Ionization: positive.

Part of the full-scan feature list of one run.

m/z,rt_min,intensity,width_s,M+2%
1116.633,2.73,8.1e4,9,-
1126.746,2.74,1.7e5,9,-
1127.644,2.74,1.1e5,8,-
1143.975,2.74,9.7e4,9,-
1109.604,2.74,9.6e4,3,-
1138.752,2.77,1.5e5,9,-
1122.731,2.77,1.2e5,9,-
1115.609,2.78,1.0e5,6,-
1104.830,2.78,7.6e4,4,-
1118.729,2.79,1.3e5,9,-
1115.711,2.79,1.0e5,9,-
1102.541,2.79,9.2e4,6,-
1108.294,2.79,8.7e4,9,-
1128.650,2.79,7.7e4,9,-
1139.848,2.79,7.7e4,4,-
1106.867,2.80,1.4e5,9,-
1105.370,2.80,9.4e4,7,-
1126.829,2.80,8.3e4,9,-
1114.653,2.81,1.1e5,9,-
1125.596,2.81,8.1e4,9,-
1146.353,2.81,7.3e4,8,-
1128.718,2.83,1.1e5,9,-
1118.768,2.83,1.1e5,4,-
1142.367,2.83,8.2e4,8,-
1129.463,2.84,8.6e4,8,-
1104.932,2.84,8.5e4,8,-
1126.079,2.84,7.5e4,6,-
1140.579,2.85,1.2e5,9,-
1117.563,2.85,8.1e4,9,-
1185.341,2.89,1.1e5,4,-
1188.772,2.92,1.0e5,8,-
1179.309,2.93,1.1e5,4,-
1189.384,2.95,1.1e5,6,-
1168.629,2.97,1.4e5,8,-
1182.343,2.98,9.5e4,6,-
1178.390,2.99,7.5e4,4,-
1174.685,3.02,1.1e5,4,-
